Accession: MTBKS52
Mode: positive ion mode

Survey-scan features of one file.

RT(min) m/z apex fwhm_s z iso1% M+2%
5.55 791.169 2.0e1 4 - - -
5.56 835.267 4.5e1 6 - - -
5.56 128.956 3.6e1 16 - - -
5.56 716.199 2.5e1 3 - - -
5.56 435.267 1.3e1 4 - - -
5.57 100.508 1.4e1 9 - - -
5.57 115.966 1.1e1 6 - - -
5.58 317.255 2.7e1 5 - - -
5.58 666.223 2.4e1 3 - - -
5.59 595.304 4.7e1 3 - - -
5.59 609.294 1.3e1 4 - - -
5.61 497.212 4.3e1 4 - - -
5.63 102.092 2.4e1 17 - - -
5.63 111.987 1.7e1 13 - - -
5.64 469.238 2.2e1 2 - - -
5.65 600.320 3.3e1 4 - - -
5.65 112.019 1.9e1 18 - - -
5.66 563.291 4.5e1 4 - - -
5.67 209.087 1.5e1 8 - - -
5.67 729.346 1.1e1 3 - - -
5.68 159.971 1.2e1 10 - - -
5.69 100.509 1.5e1 11 - - -
5.70 739.198 5.2e1 3 - - -
5.70 568.182 3.3e1 4 - - -
5.72 741.205 3.5e1 5 - - -
5.72 155.004 3.0e1 3 - - -
5.72 773.259 3.7e1 4 - - -
5.72 285.176 2.7e1 4 - - -
5.72 158.006 1.3e1 5 - - -
5.73 186.964 2.4e1 12 - - -
5.75 772.231 4.5e1 4 - - -
5.76 985.707 1.2e1 3 - - -
5.78 186.959 3.6e1 3 - - -
5.78 157.999 1.4e1 4 - - -
5.79 110.020 2.0e1 3 - - -
5.80 128.957 2.9e1 7 - - -
5.80 112.020 1.6e1 3 - - -
5.82 580.149 5.6e1 3 - - -
5.83 219.106 3.4e1 3 - - -
5.83 754.259 3.3e1 5 - - -
5.83 468.235 3.3e1 4 - - -
5.83 110.023 1.5e1 7 - - -
5.84 1429.308 4.5e1 4 - - -
5.85 269.075 2.7e1 3 - - -
5.85 493.157 1.7e1 3 - - -
5.85 111.986 1.4e1 8 - - -
5.87 775.208 3.5e1 4 - - -
5.88 831.218 2.7e1 3 - - -
5.89 139.041 6.4e1 3 - - -
5.89 121.032 3.0e1 4 - - -
5.90 139.044 4.7e1 4 - - -
5.94 527.157 3.1e1 5 - - -
5.94 1708.185 2.7e1 5 - - -
5.94 102.093 2.3e1 8 - - -
5.94 1023.328 3.3e1 5 - - -
5.94 745.208 2.9e1 5 - - -
5.94 185.982 1.1e1 5 - - -
5.96 110.018 1.5e1 8 - - -
5.96 100.510 1.3e1 4 - - -
5.97 801.228 2.4e1 2 - - -
5.98 110.021 1.8e1 8 - - -
5.98 746.210 1.1e1 4 - - -
5.99 128.954 4.6e1 24 - - -
5.99 155.005 2.8e1 6 - - -
6.00 193.125 2.5e1 5 - - -
6.00 212.144 1.7e1 3 - - -
6.02 201.013 1.9e1 5 - - -
6.03 115.968 1.8e1 9 - - -
6.04 182.982 1.9e1 7 - - -
6.05 631.166 4.4e1 4 - - -
6.05 570.343 2.3e1 5 - - -
6.09 353.092 3.3e1 5 - - -
6.09 201.009 2.1e1 9 - - -
6.09 827.292 1.6e1 3 - - -
6.10 527.159 2.2e1 4 - - -
6.10 761.220 1.8e1 6 - - -
6.11 113.964 5.7e1 4 - - -
6.11 671.199 4.0e1 7 - - -
6.11 761.193 2.1e1 6 - - -
6.11 143.963 1.1e1 4 - - -
6.11 479.137 1.6e1 2 - - -
6.12 1705.252 2.0e1 3 - - -
6.12 867.276 1.7e1 4 - - -
6.13 629.137 4.3e1 4 - - -
6.13 111.980 1.5e1 8 - - -
6.16 158.004 1.4e1 5 - - -
6.16 186.959 2.7e1 8 - - -
6.16 112.017 2.3e1 20 - - -
6.17 130.970 4.3e1 40 - - -
6.17 139.984 2.1e1 4 - - -
6.17 1704.867 1.3e1 5 - - -
6.18 142.968 1.5e1 5 - - -
6.19 241.885 1.1e1 5 - - -
6.21 342.319 4.4e1 3 - - -
6.22 139.989 1.1e1 2 - - -
6.23 111.986 1.4e1 4 - - -
6.24 558.171 2.7e1 5 - - -
6.24 182.986 2.0e1 10 - - -
6.25 158.005 1.9e1 4 - - -
6.25 659.193 1.9e1 4 - - -
6.26 100.508 1.6e1 6 - - -
6.27 186.965 2.9e1 8 - - -
6.28 331.083 2.1e1 5 - - -
6.29 201.012 2.8e1 5 - - -
6.29 161.138 2.6e1 5 - - -
6.29 169.978 1.4e1 9 - - -
6.29 209.161 1.3e1 3 - - -
6.30 431.132 2.7e1 4 - - -
6.31 155.002 3.1e1 14 - - -
6.31 110.020 2.1e1 21 - - -
6.31 139.985 1.4e1 8 - - -
6.31 437.301 1.2e1 4 - - -
6.33 128.956 4.3e1 8 - - -
6.33 433.137 1.8e1 5 - - -
6.33 614.161 1.3e1 4 - - -
6.33 115.966 1.3e1 7 - - -
6.33 431.139 3.6e1 4 - - -
6.33 102.089 2.4e1 6 - - -
6.34 197.156 1.9e1 5 - - -
6.34 185.993 1.2e1 3 - - -
6.35 481.319 4.4e1 7 1 23 -
6.35 301.256 3.5e1 8 - - -
6.38 559.177 5.7e1 7 - - -
6.38 810.286 5.6e1 2 - - -
6.38 669.182 5.0e1 4 - - -
6.38 743.193 3.1e1 4 - - -
6.38 600.346 1.8e1 5 - - -
6.39 824.311 4.8e1 5 - - -
6.39 182.990 2.3e1 4 - - -
6.39 808.214 2.0e1 5 - - -
6.40 874.184 5.6e1 8 - - -
6.41 417.084 2.2e1 4 - - -
6.41 418.083 2.0e1 7 - - -
6.41 879.164 2.0e1 6 - - -
6.42 810.271 5.0e1 3 - - -
6.42 556.158 4.5e1 7 - - -
6.42 760.237 2.4e1 5 - - -
6.42 892.211 2.3e1 7 - - -
6.42 858.271 2.0e1 3 - - -
6.42 177.137 1.2e1 4 - - -
6.43 177.057 3.9e1 6 - - -
6.43 255.214 3.8e1 8 - - -
6.43 806.209 3.3e1 4 - - -
6.43 743.208 2.2e1 4 - - -
6.43 802.221 5.6e1 3 - - -
6.43 547.294 5.1e1 5 - - -
6.43 824.298 3.8e1 3 1 66 -
6.43 807.705 3.0e1 5 1 57 -
6.43 811.287 2.7e1 5 1 26 -
6.43 818.190 1.4e1 5 - - -
6.43 574.183 1.1e1 5 - - -
6.44 112.019 2.8e1 5 - - -
6.45 871.161 1.1e1 5 - - -
6.46 419.101 6.3e1 6 - - -
6.48 130.967 4.4e1 4 - - -
6.48 405.128 2.1e1 4 - - -
6.48 158.007 1.7e1 6 - - -
6.49 729.203 4.5e1 6 - - -
6.49 420.112 1.9e1 6 - - -
6.49 185.989 1.8e1 8 - - -
6.49 143.962 1.3e1 6 - - -
6.50 241.883 1.1e1 6 - - -
6.52 130.970 3.8e1 4 - - -
6.52 895.256 1.3e1 5 1 40 -
6.53 155.005 3.8e1 4 - - -
6.54 761.218 1.7e1 3 - - -
6.55 102.096 2.3e1 4 - - -
6.57 186.961 2.3e1 4 - - -
6.59 549.310 4.1e1 9 - - -
6.59 315.235 2.9e1 3 - - -
6.60 779.249 1.8e1 7 - - -
6.60 201.013 2.9e1 12 - - -
6.62 128.954 4.6e1 19 - - -
6.63 729.356 1.8e1 5 - - -
6.63 801.304 1.5e1 5 - - -
6.64 155.004 2.9e1 5 - - -
6.64 158.010 1.6e1 6 - - -
6.65 110.020 2.5e1 31 - - -
6.65 115.966 1.8e1 12 - - -
6.67 185.986 1.5e1 10 - - -
6.68 159.972 1.5e1 4 - - -
6.69 111.521 1.2e1 7 - - -
6.72 1705.331 1.5e1 3 - - -
6.75 158.008 1.5e1 5 - - -
6.76 102.093 2.3e1 10 - - -
6.77 128.952 5.6e1 8 - - -
6.77 112.017 2.9e1 16 - - -
6.78 130.969 4.9e1 47 - - -
6.79 155.001 3.7e1 9 - - -
6.83 128.955 5.2e1 43 - - -
6.84 111.987 2.1e1 4 - - -
6.85 159.971 1.4e1 5 - - -
6.86 186.961 3.9e1 25 - - -
6.87 143.965 1.3e1 3 - - -
6.88 182.978 2.5e1 4 - - -
6.91 171.995 1.2e1 7 - - -
6.93 115.964 2.1e1 10 - - -
6.96 102.092 2.2e1 10 - - -
6.96 631.159 1.2e1 3 - - -
6.97 557.167 3.6e1 3 - - -
